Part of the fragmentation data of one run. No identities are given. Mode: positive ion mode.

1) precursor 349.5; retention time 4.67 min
115.2 7
173.5 18
189.3 10
289.4 12
304.4 12
305.5 13
309.5 11
317.4 17
317.5 15
331.5 21
332.4 19
332.5 12
332.5 10
333.5 12
349.5 84
349.5 999
349.6 42

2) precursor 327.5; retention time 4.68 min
89.1 999
133.2 579
177.3 122
327.5 171

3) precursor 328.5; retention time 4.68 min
89.1 999
90.2 329
99.1 151
123.2 63
133.2 451
134.2 305
178.3 132
254.4 151
275.4 325
293.4 115
293.4 165
310.4 104
311.5 234
328.5 127
328.5 119
328.5 412
328.5 161
328.5 267

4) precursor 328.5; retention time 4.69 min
89.1 999
90.2 385
99.1 200
133.2 463
134.2 334
141.2 193
173.5 179
254.4 239
275.4 611
293.4 340
311.4 181
311.5 472
328.5 195
328.5 222
328.5 757
328.5 304
328.5 348

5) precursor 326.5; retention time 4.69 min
87.1 76
89.1 999
99.1 65
133.2 618
155.2 44
175.3 60
177.3 150
182.3 46
203.3 79
266.4 53
294.4 68
308.4 53
309.5 64
326.4 87
326.5 254
326.5 81
326.5 522
326.6 332

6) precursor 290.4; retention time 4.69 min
99.1 999
203.3 50
231.3 53
290.4 360
290.5 284
290.5 78

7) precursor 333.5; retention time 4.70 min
85.1 46
120.2 100
146.9 47
202.3 68
230.4 489
258.4 253
259.4 81
272.4 88
274.4 64
290.5 113
292.4 65
301.4 97
315.4 96
316.5 71
333.4 158
333.5 999
333.5 818
333.6 182

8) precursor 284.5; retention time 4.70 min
59.1 272
87.1 59
89.1 207
117.2 999
133.2 162
161.2 61
210.4 67
267.4 271
284.4 43
284.5 150
284.5 114

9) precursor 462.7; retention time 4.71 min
84.1 162
116.2 232
144.2 521
158.2 85
159.2 80
173.5 107
176.3 999
182.3 79
242.3 101
302.4 69
319.5 458
320.5 60
427.5 76
444.6 57
445.6 69
462.6 138
462.7 355
462.7 87

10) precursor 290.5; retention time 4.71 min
99.1 999
203.3 88
231.3 53
290.4 393
290.5 606
290.5 192

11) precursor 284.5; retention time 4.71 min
59.1 252
87.1 70
89.1 179
117.2 999
133.2 150
161.2 55
183.3 50
207.3 42
210.4 115
267.4 249
284.4 53
284.5 202
284.5 89

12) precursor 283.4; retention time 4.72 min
59.1 260
72.2 66
87.1 87
89.1 266
95.2 80
107.2 80
117.2 999
121.2 70
133.2 187
173.5 100
210.4 106
251.4 75
267.4 258
283.4 501
283.5 113
283.5 74

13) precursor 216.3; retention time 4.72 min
79.1 43
91.1 102
93.2 318
107.2 50
107.2 57
117.2 114
135.2 483
145.2 43
153.2 149
163.2 353
181.3 114
199.3 999

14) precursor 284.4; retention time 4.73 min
59.1 283
72.2 59
87.1 127
89.1 212
103.1 63
103.2 63
117.2 999
131.2 59
133.2 179
161.2 53
183.3 100
210.4 297
267.4 220
284.4 207
284.5 428
284.5 111
284.6 54

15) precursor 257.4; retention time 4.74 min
70.1 52
84.1 71
86.2 100
98.2 999
173.5 146
197.3 814
225.3 57
257.4 481
257.4 115

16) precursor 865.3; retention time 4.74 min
94.6 43
103.6 54
104.4 46
105.7 44
116.2 51
117.0 53
118.7 49
129.2 60
142.2 94
172.9 71
173.5 999
177.9 68
183.0 79
183.9 67
187.3 259
188.3 94
191.0 81
352.1 91
763.1 101

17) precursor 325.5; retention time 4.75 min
124.2 19
179.3 23
203.3 16
251.4 290
252.4 25
266.4 206
267.4 20
293.4 32
295.4 26
307.4 20
307.5 18
308.4 27
310.5 163
325.5 47
325.5 999
325.5 73

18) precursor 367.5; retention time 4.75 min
270.4 130
289.4 72
290.4 117
304.4 68
307.4 69
308.4 87
317.4 91
327.4 88
335.5 223
335.5 66
336.4 37
336.4 72
349.5 258
349.5 80
350.5 147
367.5 484
367.6 999
367.6 271

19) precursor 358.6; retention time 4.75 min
87.1 314
89.1 680
103.1 999
131.2 127
133.2 521
147.2 126
175.3 93
177.3 94
191.3 71
207.3 76
235.4 98
295.5 72
323.4 60
323.5 51
341.5 564
342.5 87
358.6 238

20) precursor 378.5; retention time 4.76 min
112.2 42
232.3 102
250.3 107
280.5 999
281.5 155
347.5 50
361.5 77
378.5 339
378.6 381
378.6 481

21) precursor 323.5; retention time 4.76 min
71.1 47
124.2 62
147.2 59
223.3 42
246.4 54
249.4 40
263.4 50
273.4 59
291.4 61
291.4 123
305.4 39
305.5 141
306.4 99
323.4 135
323.5 999
323.5 264

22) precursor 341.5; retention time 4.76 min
87.1 374
89.1 654
103.1 909
131.2 148
133.2 471
219.3 122
250.4 148
264.4 148
278.4 127
307.4 237
309.5 163
323.5 177
324.4 239
324.5 199
325.5 153
341.5 999
341.6 444

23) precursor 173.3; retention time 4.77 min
55.1 57
67.1 594
71.1 287
79.1 175
85.1 999
95.1 396
97.2 92
113.2 344
123.2 562
127.2 371
141.2 96
141.2 65
155.2 66
159.2 57
173.3 53

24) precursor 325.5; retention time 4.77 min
86.2 28
179.3 22
212.3 20
251.4 268
263.4 22
266.4 22
266.4 184
293.4 40
295.4 24
307.4 24
307.5 21
308.4 23
310.5 146
325.5 77
325.5 999
325.5 43

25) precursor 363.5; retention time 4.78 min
136.2 37
146.8 22
303.4 49
305.5 149
317.5 45
319.5 34
323.5 44
331.5 77
332.5 243
345.4 42
345.5 77
346.5 81
346.5 42
363.4 35
363.5 91
363.5 999
363.6 385
363.6 113

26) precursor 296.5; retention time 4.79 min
69.1 10
162.3 234
190.3 23
218.3 25
222.4 65
228.3 25
246.4 24
250.4 23
251.2 15
264.4 31
264.4 31
278.4 27
278.5 59
279.4 21
296.4 44
296.5 896
296.5 999
296.5 108

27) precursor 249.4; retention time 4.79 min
59.1 111
85.0 60
91.1 25
101.2 200
103.1 12
119.2 27
126.1 15
144.1 17
149.3 84
168.1 13
173.5 23
178.3 24
189.3 21
189.3 27
194.2 32
217.3 47
231.3 32
232.3 24
249.3 29
249.4 119
249.4 999
249.5 23

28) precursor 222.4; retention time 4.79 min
58.1 49
59.1 65
91.1 41
108.2 42
112.1 31
135.2 31
141.1 13
148.2 20
150.2 92
162.3 103
162.3 45
163.2 23
168.9 13
176.3 40
176.3 43
190.3 118
190.3 62
204.3 128
205.3 48
222.3 245
222.4 999
222.4 120

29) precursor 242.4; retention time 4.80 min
80.1 82
88.1 91
93.2 42
95.2 155
122.2 999
126.2 44
150.2 127
168.3 51
182.3 773
242.4 501

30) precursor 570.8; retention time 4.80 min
83.1 220
84.2 70
98.2 66
110.2 215
112.2 96
124.2 153
156.3 166
170.2 61
172.3 157
173.5 214
173.5 86
174.3 999
175.3 137
280.4 110
302.5 65
316.5 118
517.7 54
535.7 56
535.7 64
553.7 62
570.8 158
570.8 186

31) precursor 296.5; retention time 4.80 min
70.1 22
140.2 15
162.3 102
218.3 23
222.4 63
228.3 30
233.2 16
236.4 20
264.3 23
264.4 33
264.4 26
278.4 36
278.5 51
296.4 35
296.5 363
296.5 999
296.5 121
296.6 26

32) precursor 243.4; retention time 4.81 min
70.1 194
81.2 77
86.2 279
88.1 99
95.2 170
96.2 139
112.2 134
122.2 501
123.2 999
130.2 689
151.2 135
182.3 203
183.3 951
243.4 235
243.4 798
243.4 106

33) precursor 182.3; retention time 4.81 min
57.0 175
67.1 157
71.1 124
73.0 143
81.2 215
93.2 113
95.1 164
95.2 285
99.1 277
109.2 164
114.1 999
119.1 159
123.2 114
123.2 522
125.2 222
132.1 211
137.2 181
142.1 162
151.2 138
151.2 130
165.3 258
173.5 195

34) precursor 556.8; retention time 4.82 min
83.1 280
99.1 89
110.2 270
116.2 77
124.2 162
125.2 105
130.2 95
142.2 128
146.2 77
160.3 202
173.5 75
173.5 148
173.5 350
174.3 999
175.3 193
366.6 166
503.6 118
503.7 103
504.7 68
521.7 75
539.7 74
556.8 188

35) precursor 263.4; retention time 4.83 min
113.2 27
116.2 30
120.2 37
173.5 31
178.3 31
188.3 42
189.3 46
203.3 26
203.3 159
216.3 50
231.3 537
245.4 53
263.3 35
263.4 56
263.4 999
263.4 103
263.4 50

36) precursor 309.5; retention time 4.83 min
59.1 229
173.5 99
217.3 139
231.3 108
232.3 99
245.3 88
249.4 147
263.4 85
277.4 591
278.4 88
291.4 274
292.4 237
309.4 259
309.5 999
309.5 878
309.5 172

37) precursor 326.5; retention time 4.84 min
74.1 16
80.1 48
85.1 70
88.1 244
99.1 23
175.2 77
192.3 46
202.3 63
203.3 62
206.3 83
207.3 82
234.3 65
252.4 56
266.4 223
308.5 68
326.5 999
326.5 280
326.6 72

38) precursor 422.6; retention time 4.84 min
127.2 13
173.5 39
363.5 25
363.5 24
373.5 30
381.5 37
390.5 22
391.5 27
391.5 49
404.5 26
404.6 32
404.6 25
405.5 50
405.6 93
422.6 41
422.6 182
422.6 999
422.7 37

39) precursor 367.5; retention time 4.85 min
173.5 101
182.3 62
290.4 86
307.4 112
308.4 89
317.4 71
318.4 68
327.4 100
333.5 65
335.5 217
336.4 85
349.5 189
350.5 204
350.5 94
367.5 457
367.6 999
367.6 257

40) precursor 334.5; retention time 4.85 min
86.2 18
176.3 47
242.3 18
275.4 19
289.4 21
303.4 30
303.4 51
316.4 114
316.5 17
317.4 30
317.5 36
334.5 52
334.5 26
334.5 241
334.5 999
334.6 53

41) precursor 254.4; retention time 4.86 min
105.2 36
114.2 31
173.5 69
177.2 19
194.3 41
196.3 47
198.3 98
208.4 30
218.4 147
222.3 84
236.4 63
236.4 194
254.4 54
254.4 48
254.4 113
254.4 999
254.5 58

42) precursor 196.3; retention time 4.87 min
67.1 99
70.1 87
73.0 352
85.1 94
91.0 214
95.1 361
114.1 906
123.2 57
127.2 110
132.1 205
136.2 139
137.2 178
148.2 230
155.1 47
155.2 331
164.2 103
166.2 62
178.3 105
196.3 698
196.3 999
196.3 102
196.4 119

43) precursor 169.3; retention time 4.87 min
55.1 109
67.1 100
69.1 406
81.2 393
83.1 103
85.1 140
95.1 125
95.2 433
99.2 180
109.2 783
111.2 999
123.2 743
127.2 531
137.2 87
141.2 809
151.2 195
169.3 913
169.3 133

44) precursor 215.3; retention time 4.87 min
55.1 105
65.1 81
67.1 97
81.2 95
85.1 83
85.1 268
91.1 118
93.2 126
95.1 176
109.1 32
109.2 153
119.2 154
123.2 65
127.2 234
137.2 253
137.2 134
151.2 84
155.2 230
169.3 133
174.2 43
215.3 999
215.4 231

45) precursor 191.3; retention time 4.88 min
106.1 119
131.2 42
147.2 502
150.1 48
173.2 491
173.3 999
191.3 576
191.3 879
191.3 181
191.4 57

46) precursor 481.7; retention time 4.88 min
173.5 320
261.4 77
341.4 80
387.5 75
422.5 72
429.5 66
429.5 109
446.6 95
447.6 287
447.6 107
449.6 166
463.6 165
464.6 152
464.6 190
464.7 133
465.6 74
465.6 253
465.6 107
481.6 96
481.7 507
481.7 999
481.7 113

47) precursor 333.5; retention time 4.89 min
111.2 62
116.2 77
146.9 49
165.2 84
186.3 82
228.3 65
266.3 78
274.3 43
281.4 83
299.4 60
301.4 136
315.4 105
315.5 81
316.4 60
316.4 137
333.4 124
333.5 749
333.5 999
333.6 280

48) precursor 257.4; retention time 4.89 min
100.2 999
130.2 158
257.4 104

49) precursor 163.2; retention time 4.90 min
76.0 72
77.1 86
79.1 117
91.1 150
93.2 74
95.1 139
105.1 908
105.2 102
105.5 70
107.2 92
121.2 109
135.2 120
146.8 62
146.8 83
146.9 86
148.3 172
163.2 92
163.2 478
163.2 336
163.3 203
163.3 217
163.3 999

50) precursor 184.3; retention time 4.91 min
55.1 71
70.1 110
82.1 248
85.0 49
85.1 45
96.2 91
97.2 90
110.2 950
124.2 999
125.2 440
142.2 452
152.2 315
166.3 61
173.5 91
173.5 56
184.3 784
184.3 340
184.4 99

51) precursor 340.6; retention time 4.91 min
69.1 37
96.2 185
113.2 101
114.2 234
209.4 519
210.4 49
226.4 75
227.4 250
322.6 812
323.6 131
340.6 999

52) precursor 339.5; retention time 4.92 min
96.2 175
113.2 85
114.2 261
209.4 515
226.4 82
227.4 266
307.4 41
322.6 999
339.5 127
339.5 146
339.6 93

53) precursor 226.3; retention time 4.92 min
84.2 420
85.0 111
91.1 19
103.1 18
118.1 42
124.2 29
144.1 45
152.2 18
162.2 48
162.3 43
166.3 28
184.3 43
194.3 38
208.3 21
226.3 60
226.4 37
226.4 49
226.4 999

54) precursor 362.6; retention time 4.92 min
281.4 12
303.4 5
303.4 14
309.4 10
327.4 18
331.5 21
345.5 27
362.5 18
362.5 98
362.6 179
362.6 999

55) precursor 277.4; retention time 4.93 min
202.3 64
217.3 58
230.3 45
231.3 188
245.4 999
259.4 56
277.4 249
277.4 496

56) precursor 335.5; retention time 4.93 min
192.3 643
224.3 418
260.3 267
277.4 455
278.4 329
287.4 278
287.4 372
288.4 250
292.4 292
305.4 999
305.5 608
306.4 399
319.4 825
319.5 447
320.4 472
320.5 306

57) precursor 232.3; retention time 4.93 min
55.1 124
55.1 121
83.1 132
85.1 999
87.1 95
99.1 575
106.1 74
109.2 103
115.2 333
137.2 471
151.2 119
155.2 588
158.3 209
165.2 296
168.1 40
183.2 677
201.3 426
215.3 213
232.3 102
232.4 185
232.4 932

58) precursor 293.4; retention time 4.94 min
163.2 57
187.3 75
188.3 47
216.3 71
233.4 75
234.3 44
248.4 80
261.4 523
262.4 70
275.4 38
275.4 123
276.4 77
293.4 44
293.4 43
293.4 999
293.5 159

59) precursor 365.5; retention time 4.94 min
274.4 64
278.4 72
287.4 66
291.5 101
305.5 49
315.4 64
316.4 110
333.4 75
333.5 189
347.4 53
347.5 74
347.5 180
348.5 76
365.5 121
365.5 999
365.6 246
365.6 120

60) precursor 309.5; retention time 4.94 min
84.1 323
120.2 999
121.2 40
131.2 55
144.2 159
166.3 691
186.3 91
246.4 69
292.4 101
309.5 148
309.5 52

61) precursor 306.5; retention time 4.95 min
96.2 101
177.3 25
205.3 44
214.3 27
228.4 78
247.4 30
256.4 110
260.4 46
262.5 88
274.3 20
274.4 202
275.4 75
288.4 156
289.4 70
306.4 100
306.5 999
306.5 533

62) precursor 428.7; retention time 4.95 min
69.1 220
87.1 306
89.1 468
99.1 210
111.2 247
133.2 288
155.2 175
193.2 53
375.5 155
393.5 282
393.5 215
394.5 124
411.5 204
411.6 120
411.6 999
412.6 215
428.6 119
428.6 125

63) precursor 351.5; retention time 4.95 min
127.2 35
146.2 97
173.5 111
274.4 88
275.4 136
291.4 109
292.4 72
302.4 77
306.4 74
319.4 324
320.4 106
333.5 202
334.5 128
351.5 87
351.5 999
351.5 757
351.6 143

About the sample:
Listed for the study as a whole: Synechococcus, environmental samples
MS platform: Orbitrap ID-X
Extract: PPL solid-phase extraction
Method: Orbitrap ID-X, positive mode, MS2
Dataset: DOM Interlab-LCMS 2021 - lab13
Accession: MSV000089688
